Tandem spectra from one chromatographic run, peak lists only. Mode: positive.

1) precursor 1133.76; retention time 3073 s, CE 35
m/z,intensità
1101.49,100
1102.49,39

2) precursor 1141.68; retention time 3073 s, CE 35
m/z,intensità
1053.69,5
1081.69,100
1082.73,61
1083.74,26
1084.71,6
1121.72,37
1122.71,26
1123.72,10

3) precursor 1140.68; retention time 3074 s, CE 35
m/z,intensità
1010.65,5
1081.62,100
1082.69,57
1083.68,21
1084.69,7
1121.70,42
1122.75,23
1123.74,11

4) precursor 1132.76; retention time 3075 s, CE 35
m/z,intensità
1101.47,100

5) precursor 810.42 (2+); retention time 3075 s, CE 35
m/z,intensità
666.17,17
680.09,50
681.11,11
722.67,13
723.50,5
728.06,9
736.64,100
737.64,16
788.15,15
793.39,5
994.31,5
1065.48,5
1164.60,21
1165.58,10
1166.58,5
1221.64,7
1222.57,6

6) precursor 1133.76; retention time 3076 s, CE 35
m/z,intensità
1101.48,100
1102.61,49

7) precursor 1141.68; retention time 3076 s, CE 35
m/z,intensità
1010.64,4
1081.62,100
1082.68,68
1083.69,26
1084.72,8
1121.68,38
1122.74,21
1123.76,10

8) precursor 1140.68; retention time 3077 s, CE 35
m/z,intensità
1081.67,100
1082.70,66
1083.72,19
1084.78,4
1121.64,37
1122.67,23
1123.71,10

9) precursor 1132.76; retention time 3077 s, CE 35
m/z,intensità
1101.46,100

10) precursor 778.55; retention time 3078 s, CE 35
m/z,intensità
287.42,27
335.19,28
337.75,34
375.75,50
377.20,36
391.81,28
457.34,35
518.34,45
576.08,53
596.63,26
599.69,61
615.59,100
651.62,36
661.55,27
667.72,60
668.60,50
669.46,27
674.65,36
723.12,35
729.32,38
759.46,74
760.57,100

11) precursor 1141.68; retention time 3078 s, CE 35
m/z,intensità
1081.65,100
1082.67,58
1083.74,24
1084.72,9
1121.72,37
1122.64,26
1123.71,10

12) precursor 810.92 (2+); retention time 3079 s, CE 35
m/z,intensità
666.17,29
680.09,91
680.99,20
722.76,29
727.62,6
736.37,100
737.12,94
738.21,5
779.70,4
787.86,15
788.60,20
793.15,19
794.14,9
994.51,5
1065.52,13
1066.59,11
1164.58,25
1165.62,19
1166.61,4
1221.57,13
1222.63,8

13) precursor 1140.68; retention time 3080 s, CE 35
m/z,intensità
1010.57,5
1081.66,100
1082.69,53
1083.69,25
1084.73,6
1121.70,37
1122.69,23
1123.70,11

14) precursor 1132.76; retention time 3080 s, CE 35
m/z,intensità
1101.44,100

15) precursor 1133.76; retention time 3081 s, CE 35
m/z,intensità
1101.46,100
1102.52,53

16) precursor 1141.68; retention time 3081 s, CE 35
m/z,intensità
1081.65,100
1082.69,64
1083.69,23
1084.68,9
1121.71,40
1122.72,29
1123.71,10

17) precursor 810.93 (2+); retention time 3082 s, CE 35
m/z,intensità
665.82,11
666.47,10
679.91,31
680.55,38
681.47,4
722.69,17
736.63,100
737.58,19
788.18,15
793.32,11
994.52,6
995.69,4
1065.62,10
1066.72,6
1164.60,17
1165.59,10
1166.57,5
1221.65,10
1222.60,5

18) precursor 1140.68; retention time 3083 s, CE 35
m/z,intensità
1010.57,5
1081.64,100
1082.69,52
1083.69,21
1084.71,4
1121.69,41
1122.72,22
1123.72,8

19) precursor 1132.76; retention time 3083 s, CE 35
m/z,intensità
1101.47,100

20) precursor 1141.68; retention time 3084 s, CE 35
m/z,intensità
1010.60,5
1053.58,4
1081.61,100
1082.69,58
1083.69,22
1084.71,8
1111.70,4
1121.66,37
1122.67,23
1123.74,11

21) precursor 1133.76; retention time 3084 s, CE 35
m/z,intensità
1101.46,100
1102.60,40

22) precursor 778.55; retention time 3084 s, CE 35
m/z,intensità
279.98,28
399.58,19
407.52,21
426.37,14
443.28,14
493.32,17
495.04,26
499.22,11
500.50,46
507.66,15
519.53,19
523.37,15
595.49,13
614.52,17
635.28,12
662.31,30
664.52,13
729.55,18
742.10,47
742.77,31
759.53,100
760.45,23

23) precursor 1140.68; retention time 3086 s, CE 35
m/z,intensità
1010.67,5
1081.68,100
1082.71,49
1083.73,21
1084.72,7
1121.74,31
1122.68,18
1123.71,9

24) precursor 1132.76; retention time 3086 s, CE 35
m/z,intensità
1101.50,100

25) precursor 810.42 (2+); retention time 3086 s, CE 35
m/z,intensità
666.18,15
667.06,5
680.09,78
681.05,12
722.59,25
727.83,7
736.66,100
737.62,18
787.95,13
788.72,7
793.20,7
994.55,6
1065.49,8
1066.65,4
1164.61,22
1165.64,10
1166.61,6
1221.53,10
1222.67,6

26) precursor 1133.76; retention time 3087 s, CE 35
m/z,intensità
1101.48,100
1102.53,59

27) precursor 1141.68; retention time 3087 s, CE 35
m/z,intensità
1010.64,5
1053.65,5
1081.71,100
1082.66,66
1083.69,27
1084.71,7
1121.70,39
1122.70,26
1123.74,9

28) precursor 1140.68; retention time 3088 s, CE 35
m/z,intensità
1010.57,5
1053.66,4
1081.66,100
1082.71,53
1083.70,26
1084.75,5
1121.68,40
1122.73,25
1123.74,8

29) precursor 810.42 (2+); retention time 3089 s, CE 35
m/z,intensità
666.03,16
666.99,6
679.78,37
680.58,41
722.55,13
723.63,5
728.06,4
736.68,100
737.62,14
788.16,16
789.13,5
793.25,4
994.50,5
1065.50,11
1066.49,6
1164.65,16
1165.63,13
1221.66,10
1222.61,7

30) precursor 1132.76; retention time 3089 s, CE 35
m/z,intensità
1043.56,6
1101.45,100

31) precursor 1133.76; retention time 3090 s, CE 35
m/z,intensità
1101.49,100
1102.61,52

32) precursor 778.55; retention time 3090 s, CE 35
m/z,intensità
245.30,35
337.62,35
376.06,58
377.28,32
387.45,56
441.67,32
461.28,61
503.23,58
573.86,45
597.54,44
598.74,36
599.82,46
613.65,44
666.01,55
667.84,84
723.73,71
729.51,25
731.78,41
741.60,67
743.48,25
759.33,100
760.09,50

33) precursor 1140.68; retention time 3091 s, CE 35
m/z,intensità
1010.52,5
1081.63,100
1082.67,58
1083.69,21
1084.71,5
1121.68,39
1122.67,24
1123.81,9

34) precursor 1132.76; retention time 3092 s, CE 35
m/z,intensità
1043.43,7
1101.48,100
1102.43,5

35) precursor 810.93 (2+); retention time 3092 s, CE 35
m/z,intensità
665.86,14
666.48,12
667.10,6
671.62,6
680.11,88
681.13,17
722.37,10
723.29,22
727.65,10
736.35,74
737.15,100
788.25,30
793.25,14
793.93,8
995.62,6
1065.57,12
1066.54,8
1164.60,25
1165.63,18
1166.58,8
1221.59,15
1222.65,7

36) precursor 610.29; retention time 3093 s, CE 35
m/z,intensità
195.10,14
236.24,7
365.34,10
366.25,6
368.26,12
396.50,7
397.33,91
398.29,24
436.16,14
448.24,100
449.37,27
577.39,26
578.33,6
592.45,4

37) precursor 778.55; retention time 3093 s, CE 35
m/z,intensità
270.99,51
300.60,19
370.96,19
377.43,63
406.02,20
463.47,28
489.52,35
500.51,23
553.48,19
574.53,22
576.75,26
586.45,25
594.11,23
615.78,56
653.61,44
667.62,34
681.60,41
705.87,24
741.93,45
743.74,42
759.51,31
760.59,100

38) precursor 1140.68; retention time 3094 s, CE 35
m/z,intensità
1081.64,100
1082.69,61
1083.68,28
1084.75,5
1121.70,43
1122.71,26
1123.70,9

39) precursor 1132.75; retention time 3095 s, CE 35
m/z,intensità
1101.45,100
1102.54,4

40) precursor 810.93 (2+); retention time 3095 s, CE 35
m/z,intensità
665.86,10
666.65,12
680.12,73
681.17,14
722.67,22
723.67,5
728.49,4
736.67,100
737.61,27
788.07,16
789.03,6
793.44,7
994.61,6
1065.52,11
1066.71,6
1164.53,18
1165.50,12
1166.58,5
1221.68,9
1222.66,8

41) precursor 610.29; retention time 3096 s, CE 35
m/z,intensità
195.13,14
236.16,9
365.25,11
366.29,5
368.37,12
396.40,8
397.29,87
398.41,21
436.15,12
448.30,100
449.30,24
450.36,4
577.32,22
578.30,7

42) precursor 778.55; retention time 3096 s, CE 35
m/z,intensità
277.13,34
303.39,34
339.30,27
350.40,41
356.31,26
377.19,39
380.23,30
429.01,31
461.06,53
479.41,41
504.24,41
573.33,61
575.92,25
614.75,24
616.50,52
651.60,49
653.90,49
661.77,24
699.59,64
742.58,48
759.12,100
760.54,97

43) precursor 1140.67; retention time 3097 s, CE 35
m/z,intensità
1010.55,5
1081.67,100
1082.72,58
1083.70,20
1084.71,5
1121.72,32
1122.73,18
1123.73,9

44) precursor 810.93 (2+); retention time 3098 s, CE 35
m/z,intensità
666.18,19
667.00,4
680.11,53
681.03,11
722.64,20
727.53,5
736.64,100
737.45,15
738.08,6
787.96,9
788.63,18
793.46,5
794.32,5
994.49,5
1065.54,10
1066.52,6
1164.60,26
1165.59,13
1221.64,9
1222.56,9

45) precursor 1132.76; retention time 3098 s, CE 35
m/z,intensità
1043.68,5
1101.55,100
1102.52,5

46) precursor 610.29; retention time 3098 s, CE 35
m/z,intensità
195.04,15
236.31,7
365.27,15
366.26,6
368.14,10
397.28,100
398.38,29
434.37,5
436.22,12
448.24,97
449.31,26
577.37,25
578.42,6

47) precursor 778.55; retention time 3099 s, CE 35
m/z,intensità
335.09,50
500.45,46
504.39,45
508.29,53
523.42,47
525.85,43
548.64,54
570.82,55
593.43,25
595.37,47
606.32,25
615.51,99
616.65,22
651.51,42
664.51,18
696.05,19
700.51,21
723.07,33
741.41,59
746.21,30
759.45,100
760.48,25

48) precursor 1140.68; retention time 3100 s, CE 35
m/z,intensità
1010.62,4
1081.66,100
1082.68,58
1083.67,23
1084.65,5
1121.66,42
1122.69,22
1123.75,8

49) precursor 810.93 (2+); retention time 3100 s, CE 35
m/z,intensità
665.98,15
666.66,10
680.09,65
680.92,14
722.69,27
723.54,6
727.78,10
736.65,100
737.60,23
788.16,16
789.19,5
793.17,9
994.56,5
1065.54,12
1066.64,4
1164.64,14
1165.71,11
1166.56,5
1221.60,14
1222.71,6

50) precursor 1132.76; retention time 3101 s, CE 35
m/z,intensità
1043.59,5
1100.83,5
1101.50,100

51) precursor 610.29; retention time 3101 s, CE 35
m/z,intensità
195.12,16
236.24,10
365.28,13
368.33,10
396.42,8
397.26,100
398.37,26
434.37,4
436.36,11
448.30,96
449.27,27
450.31,6
577.31,25
578.28,9
592.32,5

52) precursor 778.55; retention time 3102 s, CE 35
m/z,intensità
268.38,23
370.27,14
381.95,13
387.39,21
430.22,15
446.96,25
480.68,15
500.43,36
518.39,15
543.50,15
547.23,12
573.77,22
575.57,29
614.63,60
615.45,37
651.63,18
709.31,12
717.83,13
723.36,56
724.78,32
759.41,100
760.32,13

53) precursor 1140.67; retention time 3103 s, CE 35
m/z,intensità
1010.57,5
1053.81,5
1081.62,100
1082.65,57
1083.70,22
1084.77,6
1121.67,37
1122.73,22
1123.84,7

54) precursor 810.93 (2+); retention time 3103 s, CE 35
m/z,intensità
665.80,10
666.41,10
667.21,5
680.09,52
680.87,10
681.52,5
722.68,14
727.77,8
736.65,100
737.66,24
788.20,14
789.02,6
793.42,10
994.59,5
995.64,4
1065.57,9
1066.62,5
1164.52,22
1165.61,15
1221.62,8
1222.62,5

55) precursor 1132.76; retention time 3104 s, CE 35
m/z,intensità
1101.46,100

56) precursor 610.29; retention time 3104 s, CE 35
m/z,intensità
195.21,17
236.23,9
365.27,11
366.26,6
368.28,12
395.29,4
396.40,10
397.29,100
398.27,27
436.35,13
448.34,98
449.35,26
577.39,26
578.42,9

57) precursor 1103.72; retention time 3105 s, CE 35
m/z,intensità
339.37,5
485.43,17
486.46,7
504.28,5
514.39,5
535.97,4
607.37,16
632.41,7
647.35,25
648.35,11
665.34,100
666.37,41
667.33,13
834.45,6
891.72,6
892.44,14
893.32,10
1043.37,33
1044.55,26
1045.49,6
1083.58,16
1084.68,22

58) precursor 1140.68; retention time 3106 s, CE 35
m/z,intensità
1081.65,100
1082.67,66
1083.65,21
1121.67,41
1122.71,23
1123.76,8

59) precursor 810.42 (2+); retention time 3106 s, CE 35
m/z,intensità
666.08,34
666.93,6
679.85,67
680.54,50
681.43,6
722.60,20
723.38,9
728.18,10
736.38,100
737.07,99
737.95,7
787.86,26
788.63,14
793.31,9
995.62,6
1065.61,16
1066.55,11
1164.61,48
1165.60,19
1166.68,10
1221.67,18
1222.55,6

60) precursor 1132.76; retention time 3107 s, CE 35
m/z,intensità
665.55,5
1043.38,6
1101.50,100

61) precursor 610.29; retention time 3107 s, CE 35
m/z,intensità
174.24,4
195.15,15
236.26,6
365.26,12
366.29,5
368.24,11
396.52,12
397.30,100
398.36,26
434.34,5
436.26,13
448.26,99
449.29,20
450.30,6
577.30,26
578.42,11
592.29,5

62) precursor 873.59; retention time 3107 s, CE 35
m/z,intensità
533.35,51
534.37,20
592.32,16
593.37,100
594.38,32
595.38,6

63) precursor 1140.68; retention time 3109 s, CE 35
m/z,intensità
1010.73,6
1053.62,5
1081.66,100
1082.65,59
1083.67,25
1084.68,6
1121.72,36
1122.69,25
1123.67,11

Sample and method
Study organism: Solanum melongena
Instrument: LTQ-FT (Thermo Fisher Scientific)
Sample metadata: cultivar: Senryounigou; tissue: flesh of fruit; organism: Solanum melongena
Title: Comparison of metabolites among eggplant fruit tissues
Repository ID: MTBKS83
